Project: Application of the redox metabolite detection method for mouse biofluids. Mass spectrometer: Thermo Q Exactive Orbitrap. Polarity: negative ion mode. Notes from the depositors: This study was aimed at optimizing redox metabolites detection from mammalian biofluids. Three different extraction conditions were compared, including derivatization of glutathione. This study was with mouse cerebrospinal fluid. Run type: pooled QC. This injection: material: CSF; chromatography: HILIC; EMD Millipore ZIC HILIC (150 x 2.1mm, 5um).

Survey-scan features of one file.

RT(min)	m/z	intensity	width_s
12.36	157.124	5.5e5	26
12.40	394.966	1.4e6	4
12.40	175.026	1.3e6	28
12.40	135.972	6.4e5	22
12.47	91.022	7.9e5	26
12.61	94.981	1.9e6	9
12.61	91.023	7.9e5	7
12.61	143.108	5.7e5	57
12.61	115.077	3.5e5	31
12.72	94.981	2.0e6	24
12.72	135.972	5.6e5	15
12.80	94.983	9.2e5	7
12.87	91.023	7.8e5	22
13.04	394.967	3.9e6	5
13.16	94.981	1.9e6	13
13.24	394.968	1.6e6	4
13.31	143.109	5.6e5	24
13.31	115.078	3.6e5	18
13.34	91.023	8.4e5	15
13.34	157.125	5.6e5	24
13.38	172.960	4.3e5	24
13.45	175.027	4.2e6	11
13.45	94.982	2.0e6	15
13.45	135.972	6.3e5	24
13.45	86.001	3.4e5	11
13.49	394.969	4.7e6	4
13.49	153.999	3.8e5	9
13.49	306.988	3.3e5	4
13.64	135.972	3.9e5	9
13.75	394.972	9.7e6	3
13.75	94.982	1.9e6	9
13.75	197.990	1.2e6	9
13.75	135.973	9.9e5	9
13.75	91.023	8.2e5	9
13.75	86.001	4.6e5	18
13.75	257.986	3.3e5	4
13.78	143.111	5.8e5	11
13.78	135.032	4.3e5	9
13.78	115.078	3.2e5	13
13.82	94.983	1.8e6	15
13.82	255.240	4.1e5	9
13.86	394.972	2.4e6	5
13.97	86.002	3.3e5	7
14.00	394.974	6.9e6	4
14.00	175.029	4.2e6	7
14.00	219.178	1.4e6	93
14.00	197.992	5.6e5	7
14.00	135.974	5.5e5	7
14.00	154.000	5.2e5	7
14.00	306.992	4.5e5	4
14.00	115.079	3.2e5	12
14.10	394.976	3.0e6	3
14.18	255.236	4.0e5	6
14.18	86.001	3.4e5	9
14.20	394.972	2.1e6	5
14.25	94.982	1.8e6	15
14.25	157.126	5.7e5	39
14.28	255.237	4.2e5	56
14.28	115.078	3.3e5	17
14.30	394.972	1.5e6	3
14.35	91.024	8.0e5	6
14.40	91.023	8.1e5	14
14.50	143.109	5.5e5	32
14.66	91.023	8.3e5	5
14.68	172.959	4.1e5	26
14.88	91.023	8.3e5	12
14.88	157.124	5.2e5	30
14.96	135.971	4.3e5	18
14.98	394.966	1.2e6	5
15.01	255.234	3.8e5	228
15.11	143.108	5.6e5	23
15.11	157.124	5.5e5	21
15.21	94.981	1.7e6	8
15.21	91.022	8.2e5	8
15.26	115.077	3.2e5	18
15.31	94.981	1.7e6	9
15.48	91.023	7.7e5	6
15.51	94.981	1.6e6	18
15.59	135.972	4.0e5	6
15.76	135.972	3.5e5	8
15.81	219.177	1.4e6	190
15.84	172.959	4.2e5	33
15.89	143.108	5.5e5	18
15.94	94.981	1.7e6	14
15.96	91.022	8.3e5	20
16.04	94.981	1.6e6	12
16.11	135.972	4.6e5	20
16.19	91.023	7.4e5	8
16.33	394.969	2.4e6	3
16.33	426.941	3.2e5	3
16.42	94.981	1.6e6	12
16.44	91.023	8.0e5	8
16.44	135.972	3.6e5	9
16.54	94.981	1.6e6	6
16.54	91.023	7.5e5	6
16.59	135.972	4.0e5	23
16.72	91.023	8.2e5	11
16.74	157.124	5.3e5	62
16.79	135.030	3.2e5	30
16.82	94.981	1.6e6	45
16.87	91.022	8.0e5	27
16.87	143.108	5.5e5	44
17.07	135.971	4.0e5	30
17.12	143.108	5.2e5	18
17.35	394.967	7.8e5	5
17.35	91.022	7.8e5	8
17.37	143.109	5.2e5	29
17.47	172.959	3.7e5	72
17.55	94.981	1.5e6	15
17.55	91.023	6.9e5	6
17.67	394.967	4.6e7	3
17.67	306.987	3.8e6	3
17.67	257.982	1.7e6	3
17.67	426.939	8.1e5	3
17.67	364.993	5.3e5	3
17.67	259.985	5.2e5	3
17.67	153.997	2.9e6	6
17.67	169.992	6.3e5	6
17.67	260.994	3.5e5	3
17.67	152.989	3.4e5	6
17.75	91.022	7.3e5	9
17.87	175.026	1.0e6	6
17.87	91.023	7.7e5	6
17.92	94.981	1.5e6	8
17.92	91.023	7.2e5	6
17.95	135.972	3.5e5	29
18.12	91.023	7.6e5	12
18.15	135.972	3.4e5	9
18.20	394.968	5.6e7	5
18.20	306.987	4.7e6	5
18.20	153.998	3.8e6	6
18.20	257.983	2.9e6	3
18.20	426.940	9.5e5	5
18.20	197.988	9.1e5	17
18.20	169.993	8.9e5	6
18.20	364.994	6.9e5	5
18.20	152.990	5.6e5	6
18.20	260.994	4.0e5	5
18.28	394.968	4.5e7	3
18.28	306.987	3.7e6	3
18.28	257.983	1.8e6	3
18.28	426.940	7.9e5	3
18.28	259.986	5.6e5	3
18.28	364.994	5.5e5	3
18.33	257.983	1.6e6	3
18.35	91.023	7.5e5	9
18.45	143.109	5.1e5	42
18.48	175.026	4.5e5	14
18.55	94.994	3.2e5	6
18.63	154.000	4.0e5	17
18.65	157.127	4.6e5	5
18.68	175.029	3.3e5	8
18.73	396.969	5.1e5	18
18.73	394.963	3.5e5	9
18.78	219.180	1.2e6	17
18.78	91.024	7.1e5	8
18.80	157.127	4.3e5	9
18.80	94.995	3.6e5	11
18.80	135.974	3.2e5	8
18.85	143.111	4.4e5	6
18.88	94.982	1.4e6	6
18.93	394.970	3.8e6	20
18.93	94.981	1.3e6	6
18.93	306.989	3.2e5	17
18.98	91.023	6.9e5	5
18.98	94.994	3.4e5	6
19.00	143.110	4.9e5	38
19.03	94.982	1.3e6	6
19.03	219.178	1.1e6	20
19.03	157.125	4.7e5	23
19.10	94.981	1.4e6	11
19.10	91.023	6.9e5	9
19.18	91.023	6.9e5	5
19.38	91.022	7.6e5	11
19.38	94.993	3.5e5	12
19.41	94.981	1.4e6	41
19.43	143.108	4.9e5	36
19.48	91.022	7.0e5	14
19.71	228.932	1.1e6	50
19.71	400.869	1.0e6	40
19.71	334.897	7.8e5	45
19.71	162.961	7.2e5	48
19.71	347.887	3.9e5	36
19.71	367.883	3.6e5	35
19.71	612.800	3.5e5	33
19.73	206.951	4.0e5	51
19.76	100.986	1.3e6	35
19.76	91.022	7.4e5	18
19.78	122.968	5.4e5	42
19.78	140.978	5.2e5	32
19.83	188.940	6.0e5	54
19.83	294.905	5.1e5	48
19.83	440.862	4.1e5	41
19.83	94.993	3.4e5	29
19.96	91.023	7.4e5	5
20.01	94.981	1.3e6	26
20.01	143.108	4.8e5	51
20.06	94.993	3.5e5	21
20.16	91.023	6.7e5	9
20.24	394.966	2.0e6	11
20.29	91.022	6.7e5	6
20.39	94.993	3.3e5	6
20.49	94.981	1.3e6	24
20.49	94.993	3.5e5	11
20.51	91.022	7.5e5	9
20.66	94.993	3.5e5	5
20.69	91.022	6.7e5	11
20.86	94.993	3.6e5	6
